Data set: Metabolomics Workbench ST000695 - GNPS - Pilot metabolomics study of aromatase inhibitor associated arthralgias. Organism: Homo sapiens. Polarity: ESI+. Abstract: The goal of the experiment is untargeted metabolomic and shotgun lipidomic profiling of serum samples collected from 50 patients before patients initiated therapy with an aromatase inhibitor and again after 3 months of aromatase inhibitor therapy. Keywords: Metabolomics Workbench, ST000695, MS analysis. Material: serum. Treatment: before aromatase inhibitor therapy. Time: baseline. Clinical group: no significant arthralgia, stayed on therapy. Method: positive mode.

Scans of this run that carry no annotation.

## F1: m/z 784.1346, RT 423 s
184.0732(100)
185.0760(5)
760.5720(3)
761.5917(3)
762.5908(2)
782.5645(4)

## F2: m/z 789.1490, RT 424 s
124.9998(3)
184.0733(100)
185.0763(27)
186.0774(12)
774.5969(6)
786.0861(2)
786.6000(7)

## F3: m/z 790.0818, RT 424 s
124.9998(4)
184.0734(100)
185.0764(36)
186.0779(27)
187.0806(4)
774.6089(6)
775.5995(9)
776.6122(4)
786.5965(9)
787.6036(10)

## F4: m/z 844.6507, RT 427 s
184.0736(10)
786.5989(100)
844.6526(14)

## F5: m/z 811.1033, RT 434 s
125.0004(3)
184.0735(100)
185.0774(5)
626.5183(2)
775.5247(3)
786.6036(11)
787.6010(9)
808.5806(13)
809.5823(12)
811.0948(8)

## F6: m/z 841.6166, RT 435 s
184.0734(60)
185.0762(10)
722.5400(27)
722.5698(9)
781.6188(100)
782.5195(11)
782.5640(14)
782.5997(8)
783.5805(100)
812.6214(54)

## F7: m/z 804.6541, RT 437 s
184.0730(13)
253.0894(4)
746.6049(100)
804.6525(15)

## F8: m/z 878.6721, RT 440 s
184.0737(10)
758.5068(2)
820.6213(100)
878.6718(19)

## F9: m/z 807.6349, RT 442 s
184.0727(5)
185.0777(1)
624.5665(14)
666.5813(1)
720.5507(1)
748.5598(20)
762.5950(1)
785.6524(1)
786.5966(1)
807.6303(100)

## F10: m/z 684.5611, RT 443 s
313.2487(6)
337.2744(43)
387.2867(19)
387.2988(6)
495.4074(8)
537.3918(4)
643.2903(12)
649.5186(57)
667.5253(72)
684.5512(100)

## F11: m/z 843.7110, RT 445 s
184.0735(18)
785.6511(100)
843.7025(14)

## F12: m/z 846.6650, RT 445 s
184.0735(13)
788.6145(100)
846.6546(23)

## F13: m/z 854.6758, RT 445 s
184.0735(11)
219.1740(3)
796.6217(100)
854.6693(14)

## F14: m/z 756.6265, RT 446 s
184.0729(5)
236.2366(11)
264.2686(24)
338.2757(5)
558.5556(12)
576.5696(48)
594.5803(4)
613.5576(4)
615.5597(32)
738.6185(100)

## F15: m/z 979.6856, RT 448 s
184.0728(14)
785.6492(100)
979.6752(20)

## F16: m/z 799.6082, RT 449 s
184.0733(100)
185.0763(11)
186.0782(5)
627.5339(7)
751.5237(8)
781.6505(4)
788.6142(46)
789.6208(8)
790.6247(4)

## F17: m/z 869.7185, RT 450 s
184.0731(15)
811.6655(100)
869.7134(16)

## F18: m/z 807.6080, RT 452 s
184.0730(14)
504.3354(2)
624.5664(56)
748.5571(100)

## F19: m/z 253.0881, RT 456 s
59.0632(40)
114.9528(2)
116.9684(60)
134.9776(4)
195.0363(100)
253.0900(11)

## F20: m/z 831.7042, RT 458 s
184.0729(33)
773.6505(100)

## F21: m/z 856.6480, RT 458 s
184.0730(14)
737.5626(2)
796.6334(12)
798.6332(100)
856.6394(92)

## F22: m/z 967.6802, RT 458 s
184.0730(15)
773.6482(100)
967.6761(21)

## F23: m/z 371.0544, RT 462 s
59.0658(10)
114.9455(8)
116.9677(37)
195.0347(69)
268.2639(10)
310.9738(7)
310.9976(19)
329.0079(32)
353.0388(13)
371.0498(100)

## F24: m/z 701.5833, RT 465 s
59.0630(14)
184.0739(10)
195.0362(2)
313.2728(1)
538.4935(2)
685.4246(6)
701.5819(100)

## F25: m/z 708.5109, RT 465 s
439.1978(3)
495.2624(22)
551.3291(24)
607.3884(32)
651.2021(3)
663.4509(64)
667.2386(25)
708.5076(100)

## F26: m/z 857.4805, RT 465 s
116.9684(2)
184.0727(10)
195.0363(40)
638.5840(3)
799.6649(100)
857.4772(77)

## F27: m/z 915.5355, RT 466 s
59.0625(5)
195.0373(11)
253.0897(32)
721.5063(100)
855.5912(6)
857.4796(6)
857.6552(3)

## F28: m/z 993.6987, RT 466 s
184.0730(12)
799.6676(100)
993.6974(24)

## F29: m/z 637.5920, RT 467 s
337.2744(14)
338.2763(16)
339.2893(13)
340.2925(18)
602.5222(100)
620.5327(15)

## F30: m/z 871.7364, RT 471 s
184.0732(16)
813.6829(100)
871.7357(13)

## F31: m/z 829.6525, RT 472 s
184.0722(22)
626.5718(15)
626.5953(10)
667.6424(7)
750.5704(18)
771.5670(4)
771.5972(6)
771.6215(9)
809.6671(6)
829.6542(100)

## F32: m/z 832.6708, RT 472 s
184.0732(11)
670.6306(3)
774.6340(100)
832.6608(49)

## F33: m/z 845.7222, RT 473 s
184.0736(17)
787.5918(2)
787.6652(100)
845.7159(14)

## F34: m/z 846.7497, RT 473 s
184.0733(18)
185.0772(2)
787.6647(7)
788.5859(3)
788.6680(100)

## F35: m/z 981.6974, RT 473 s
184.0735(13)
787.5982(3)
787.6659(100)
981.6910(21)

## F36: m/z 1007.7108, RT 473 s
184.0728(12)
813.6812(100)
1007.7075(19)

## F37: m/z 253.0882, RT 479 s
59.0635(42)
88.9379(3)
116.9687(68)
134.9792(6)
195.0368(100)
253.0901(14)

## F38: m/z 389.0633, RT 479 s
116.9684(25)
134.9782(3)
195.0367(100)
371.0556(19)
389.0659(6)

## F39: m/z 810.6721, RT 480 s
184.0733(29)
264.2682(23)
612.6047(13)
614.6209(3)
627.5879(23)
630.6181(42)
648.6322(5)
750.5779(4)
751.5792(44)
792.6675(100)

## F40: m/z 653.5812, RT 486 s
59.0630(39)
577.5739(2)
635.6187(1)
651.4481(1)
653.5804(100)

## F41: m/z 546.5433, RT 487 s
89.0607(7)
151.0970(46)
333.3010(6)
347.3196(20)
449.3777(5)
546.5481(100)

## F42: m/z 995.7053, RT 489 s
184.0725(12)
801.6810(100)
995.7103(19)

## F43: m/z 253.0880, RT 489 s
59.0637(42)
88.9380(3)
114.9529(2)
116.9684(68)
134.9793(5)
195.0368(100)

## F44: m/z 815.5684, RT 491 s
116.9687(3)
184.0733(100)
185.0766(11)
186.0781(5)
195.0361(59)
797.6649(4)

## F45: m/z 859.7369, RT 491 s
184.0738(18)
801.6813(100)
859.7301(18)

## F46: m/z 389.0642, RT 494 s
116.9683(25)
134.9783(4)
152.9899(2)
195.0363(100)
371.0549(18)
389.0673(6)

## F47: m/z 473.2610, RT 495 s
59.0618(16)
116.9671(15)
195.0361(100)
237.0832(37)
279.0939(42)
284.1996(6)
390.9781(6)
412.9662(15)
413.0458(8)
413.3206(13)

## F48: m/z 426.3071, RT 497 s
57.0419(4)
87.0410(4)
101.0611(49)
217.1453(6)
336.8548(59)
409.2621(8)
409.2844(28)
409.3749(8)
418.7340(3)
426.3101(100)

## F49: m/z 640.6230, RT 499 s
195.0359(4)
282.2818(5)
339.2909(4)
340.2974(3)
371.0480(5)
604.6211(4)
605.5411(33)
622.6118(47)
623.5607(5)
640.6177(100)

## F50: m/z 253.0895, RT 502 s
59.0632(41)
88.9366(2)
114.9519(2)
116.9682(64)
134.9783(5)
152.9883(2)
195.0364(100)
253.0897(10)

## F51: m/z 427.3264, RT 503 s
101.0618(2)
162.9461(10)
232.9924(10)
264.2676(11)
295.2054(2)
324.3263(4)
367.0849(3)
410.2839(12)
418.3243(18)
427.3282(100)

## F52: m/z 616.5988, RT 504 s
262.2523(44)
280.2675(6)
314.2802(5)
315.2888(5)
342.3099(9)
581.5308(11)
581.5519(6)
598.5980(11)
599.3973(7)
616.5989(100)

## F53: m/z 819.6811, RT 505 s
184.0719(73)
185.0773(31)
186.0750(36)
760.5856(15)
761.5884(100)
764.5800(18)
801.6802(17)
801.7075(24)
815.7036(40)
816.7210(9)

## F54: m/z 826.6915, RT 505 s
184.0722(38)
654.6133(18)
778.5991(27)
779.6079(3)
815.6965(100)
816.7036(12)
824.0161(2)

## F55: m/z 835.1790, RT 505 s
184.0720(3)
614.6097(2)
632.6183(2)
633.6369(3)
776.5899(3)
805.1388(2)
805.6393(7)
815.6910(2)
816.7009(2)
835.1742(100)

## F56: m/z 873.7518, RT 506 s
184.0729(14)
815.6981(100)
873.7537(15)

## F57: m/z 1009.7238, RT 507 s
184.0731(12)
815.6958(100)
1009.7282(19)

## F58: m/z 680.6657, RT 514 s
59.0631(15)
264.2704(1)
439.2018(1)
495.2651(3)
551.3261(3)
604.6008(4)
607.3898(5)
622.6103(1)
663.4537(15)
680.6666(100)

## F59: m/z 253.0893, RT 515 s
59.0633(46)
88.9372(3)
114.9510(2)
116.9680(73)
134.9785(6)
152.9885(2)
195.0369(100)
253.0904(9)

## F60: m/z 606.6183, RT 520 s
266.2842(22)
284.2933(3)
340.3582(8)
371.0804(1)
588.6056(26)
604.6632(1)
606.6147(100)

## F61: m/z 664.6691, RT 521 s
59.0625(12)
278.2869(6)
279.2871(10)
280.2919(5)
608.3993(3)
628.6323(4)
629.5367(7)
646.6365(43)
647.5494(6)
664.6661(100)

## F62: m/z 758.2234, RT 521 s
184.0730(31)
221.0860(5)
281.0501(12)
299.0657(2)
341.0143(8)
355.0699(5)
415.0347(7)
429.0855(7)
503.1049(13)
758.2194(100)

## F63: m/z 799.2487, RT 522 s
59.0632(3)
184.0730(7)
217.0174(57)
393.0375(3)
411.0468(100)
587.0580(5)
605.0740(31)
781.0770(5)
799.2466(28)

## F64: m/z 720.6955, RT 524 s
59.0627(8)
184.0754(2)
296.2918(1)
579.5370(21)
644.6093(1)
644.6554(1)
685.5652(1)
703.5468(1)
718.3771(3)
720.6925(100)

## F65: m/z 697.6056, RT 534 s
59.0632(25)
369.3525(16)
370.3549(29)
582.5500(4)
600.4609(6)
634.6367(10)
652.6516(4)
679.6458(4)
680.5870(6)
697.6042(100)

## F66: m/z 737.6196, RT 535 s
59.0625(6)
431.2754(4)
579.5451(4)
620.6396(5)
632.6318(8)
638.6460(9)
702.5697(9)
702.5931(5)
720.5638(3)
737.6158(100)

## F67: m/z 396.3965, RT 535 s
59.0633(98)
71.0883(12)
101.0596(36)
149.0233(100)
261.1539(21)
325.2222(11)
361.2250(13)
379.2166(73)
379.2520(23)
396.3944(27)

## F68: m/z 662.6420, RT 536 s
252.2769(3)
262.2514(33)
264.2703(17)
276.2752(4)
278.2859(5)
280.2651(4)
282.2782(9)
644.6325(100)
645.5616(3)
662.6364(95)

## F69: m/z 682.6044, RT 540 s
367.3355(30)
383.3159(21)
385.3474(55)
409.3298(19)
553.3429(9)
577.5190(20)
609.4000(16)
664.6569(32)
665.4584(53)
682.6088(100)

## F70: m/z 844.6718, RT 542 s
116.9680(3)
184.0730(7)
195.0365(61)
632.6328(4)
786.6016(13)
844.6732(100)

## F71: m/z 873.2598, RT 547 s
59.0627(9)
184.0734(23)
195.0365(9)
575.4963(8)
578.5250(4)
709.3600(10)
814.6289(5)
815.6794(8)
815.7102(11)
873.2727(100)

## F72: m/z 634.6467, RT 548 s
266.2827(19)
268.2997(1)
284.2948(4)
337.2694(1)
368.3870(8)
368.4063(2)
599.5172(1)
616.6416(25)
617.6028(1)
634.6503(100)

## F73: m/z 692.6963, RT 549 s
59.0628(12)
347.1812(4)
348.1765(6)
403.2386(8)
404.2438(8)
595.2455(5)
674.6763(9)
675.4354(3)
686.6395(8)
692.7036(100)

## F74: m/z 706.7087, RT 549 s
184.0740(17)
339.2854(22)
367.3376(30)
369.3487(100)
407.3480(30)
591.5508(22)
629.5502(32)
671.5815(89)
689.5930(42)
689.7417(20)

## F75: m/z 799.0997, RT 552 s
217.0178(57)
262.2531(4)
393.0355(3)
411.0460(100)
500.4826(4)
587.0623(5)
605.0736(33)
780.7225(15)
799.1024(19)

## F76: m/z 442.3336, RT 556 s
59.0513(11)
117.0914(12)
175.1331(7)
233.1761(9)
295.2665(4)
382.1823(4)
412.3018(3)
425.2780(3)
425.3143(100)
442.3380(72)

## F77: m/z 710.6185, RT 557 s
411.3495(97)
437.3591(100)
439.3832(27)
465.3906(45)
493.4254(21)
549.4816(22)
577.5184(96)
669.2205(27)
680.6203(32)
692.6901(32)

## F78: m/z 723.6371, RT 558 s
59.0632(12)
292.3020(2)
335.2245(1)
660.6719(11)
665.6497(2)
678.6562(2)
688.6317(2)
706.4897(11)
706.6390(3)
723.6378(100)

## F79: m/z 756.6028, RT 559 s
184.0759(3)
337.2423(22)
355.2467(5)
397.2876(4)
416.3064(3)
636.5266(1)
696.5849(39)
714.5969(2)
721.5969(2)
756.6012(100)

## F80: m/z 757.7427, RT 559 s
100.1132(27)
337.2425(8)
338.2449(8)
356.2480(2)
398.2935(1)
641.6270(1)
696.6013(2)
697.5856(29)
715.5804(2)
757.7418(100)

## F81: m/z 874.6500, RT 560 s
217.0180(42)
680.6179(100)
874.6445(85)

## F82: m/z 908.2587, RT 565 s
355.0703(6)
356.0712(4)
357.0686(4)
429.0893(7)
430.0920(4)
431.0864(7)
597.4881(20)
599.5024(18)
891.7053(8)
908.2561(100)

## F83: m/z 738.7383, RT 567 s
59.0624(17)
439.3795(10)
467.3985(13)
493.4183(22)
507.4456(23)
680.6308(25)
680.6555(13)
703.4886(31)
703.5838(35)
738.7423(100)

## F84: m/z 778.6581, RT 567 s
221.0493(14)
237.0437(9)
473.3249(19)
489.3225(6)
491.3428(16)
731.5802(5)
737.4268(5)
743.6223(97)
761.6297(27)
778.6594(100)

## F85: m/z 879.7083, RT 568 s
59.0634(4)
184.0711(3)
317.2148(1)
578.5496(3)
605.5385(2)
685.4279(1)
685.5527(26)
819.5627(2)
862.7592(2)
879.7158(100)

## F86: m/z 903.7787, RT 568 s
59.0632(5)
195.0384(2)
591.4911(3)
601.5339(2)
603.5443(5)
604.5270(4)
604.5380(2)
606.5132(2)
841.5217(2)
903.7695(100)

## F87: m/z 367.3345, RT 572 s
59.0618(15)
131.0885(6)
133.1031(6)
173.0723(9)
173.0772(4)
173.1329(9)
195.0409(9)
273.2556(11)
350.2263(6)
367.3337(100)

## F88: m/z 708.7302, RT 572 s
367.3381(24)
369.3514(36)
411.3542(9)
411.3699(44)
663.4492(32)
667.2454(19)
668.2272(12)
673.6376(14)
691.5037(18)
708.7284(100)

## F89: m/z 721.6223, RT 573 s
59.0633(13)
370.3481(1)
580.5461(8)
703.4739(2)
721.6202(100)

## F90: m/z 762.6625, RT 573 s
184.0740(56)
369.3528(17)
465.3870(12)
489.3884(12)
491.4012(9)
519.4412(10)
549.4837(18)
575.4996(25)
577.5204(12)
762.6646(100)

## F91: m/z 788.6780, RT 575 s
184.0736(19)
467.4091(4)
489.3888(4)
491.4078(8)
515.4016(7)
573.4832(9)
575.5001(18)
577.5184(8)
771.6434(6)
788.6669(100)

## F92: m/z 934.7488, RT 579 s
337.2676(2)
589.4777(3)
599.5046(3)
623.5001(47)
625.5183(12)
635.4520(1)
647.5093(3)
881.5734(2)
917.7230(12)
934.7498(100)

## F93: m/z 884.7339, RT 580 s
571.4713(2)
573.4845(27)
575.5000(36)
577.5167(15)
599.4985(3)
601.5175(3)
611.4665(3)
849.6985(3)
867.7095(13)
884.7257(100)

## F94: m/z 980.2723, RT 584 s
221.0830(5)
281.0500(8)
299.0674(2)
341.0142(4)
355.0712(7)
415.0379(4)
429.0902(9)
503.1070(10)
786.5978(20)
980.2718(100)

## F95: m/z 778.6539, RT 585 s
473.3315(29)
481.4253(39)
507.4413(72)
519.4401(33)
521.4507(25)
522.5233(21)
535.4716(27)
561.4867(29)
743.6221(100)
761.6395(24)

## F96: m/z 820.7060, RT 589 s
59.0616(51)
339.2961(24)
547.4680(68)
549.4948(100)
575.4786(23)
761.5723(44)
761.6249(71)
762.5869(84)
762.6233(49)
803.7787(55)

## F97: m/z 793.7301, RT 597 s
493.4263(32)
494.4264(47)
495.4402(44)
496.4430(75)
519.4402(43)
520.4429(100)
522.4587(42)
548.4735(48)
576.5042(65)
578.5204(75)

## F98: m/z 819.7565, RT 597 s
519.4406(21)
520.4434(40)
521.4565(55)
522.4597(100)
546.4596(36)
547.4719(25)
548.4753(48)
574.4913(49)
576.5057(31)
602.5211(42)

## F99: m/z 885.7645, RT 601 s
59.0636(14)
882.9077(1)
885.7578(100)

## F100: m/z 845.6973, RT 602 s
546.4590(22)
547.4714(60)
548.4741(100)
550.4908(37)
572.4747(32)
573.4870(25)
574.4904(57)
599.5024(26)
600.5063(67)
828.7147(55)

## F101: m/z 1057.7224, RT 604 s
116.9690(5)
195.0352(100)
863.6794(5)
875.7002(24)
875.7310(7)
899.7286(8)
901.6961(4)
997.7093(4)
1040.7152(4)
1057.7128(82)

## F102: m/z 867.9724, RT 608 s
550.5026(33)
563.7969(54)
564.8137(32)
578.5365(46)
579.5071(29)
579.5302(53)
580.5348(100)
608.5693(36)
809.5913(37)
850.7888(57)

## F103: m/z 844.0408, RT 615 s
184.0746(28)
250.2561(28)
535.4711(17)
544.5394(78)
549.4881(31)
563.5060(27)
572.5836(27)
785.5819(56)
825.9913(21)
826.8043(100)

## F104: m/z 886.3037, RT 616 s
580.8273(6)
581.8347(100)
582.8387(10)
589.5172(5)
612.8808(6)
613.8931(53)
867.8333(19)
868.8356(9)
869.7691(5)
877.7278(33)

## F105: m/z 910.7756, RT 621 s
563.5018(4)
589.5175(18)
611.5005(4)
613.5179(5)
623.5024(5)
630.6178(3)
828.7136(3)
892.8470(13)
893.7583(7)
910.7844(100)

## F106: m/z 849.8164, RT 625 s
549.4876(53)
550.4902(71)
551.5024(49)
552.5052(67)
575.5020(74)
576.5051(100)
577.5178(33)
578.5208(53)
603.5342(10)
604.5383(25)

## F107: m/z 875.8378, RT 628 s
263.2374(8)
575.5001(66)
576.5035(84)
577.5151(61)
578.5184(79)
601.5157(68)
602.5196(100)
603.5361(10)
604.5346(22)
858.7598(42)

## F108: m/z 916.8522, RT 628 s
59.0633(11)
610.8719(2)
611.8790(29)
612.8853(100)
613.8919(51)
614.8921(5)

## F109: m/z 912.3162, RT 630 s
591.5323(4)
607.8525(22)
608.8585(26)
609.8646(24)
610.8707(18)
611.8769(12)
612.8823(7)
613.8931(3)
894.8594(7)
912.3132(100)

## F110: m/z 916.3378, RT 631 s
59.0632(2)
610.8741(7)
611.8792(71)
612.8860(64)
613.8915(25)
614.8940(3)
916.3381(100)

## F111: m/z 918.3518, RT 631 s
611.8970(2)
612.8853(18)
613.8900(100)
614.8976(18)
918.3494(83)

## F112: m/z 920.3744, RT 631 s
612.8860(2)
613.8910(34)
614.8955(86)
615.8984(100)
616.9014(4)

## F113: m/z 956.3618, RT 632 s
59.0634(6)
100.1134(4)
576.4986(2)
602.5116(1)
603.5275(1)
614.8909(3)
615.8958(4)
762.5993(2)
938.8867(1)
956.3579(100)

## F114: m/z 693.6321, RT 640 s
161.1314(3)
162.1352(2)
244.2134(2)
369.3509(25)
370.3555(84)
371.3577(100)
372.3619(42)
676.6044(4)
693.6266(53)

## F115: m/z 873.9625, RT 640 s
573.4868(17)
574.5909(89)
575.5001(54)
576.5076(100)
599.5084(27)
600.5049(59)
601.5152(26)
602.5223(19)
856.7533(29)
856.8397(33)

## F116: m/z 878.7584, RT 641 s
576.5068(9)
577.5179(47)
578.5222(100)
579.5253(100)
580.5372(8)
581.5407(9)
603.5356(21)
604.5385(70)
605.5418(79)
861.7807(8)

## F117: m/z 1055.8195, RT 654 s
116.9690(4)
195.0363(88)
580.5342(3)
866.8071(2)
867.8045(4)
867.8426(3)
871.7640(12)
873.7668(5)
1037.9852(12)
1055.8136(100)

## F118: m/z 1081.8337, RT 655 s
116.9687(4)
195.0365(83)
867.8206(4)
871.7434(2)
887.7458(27)
1081.8312(100)
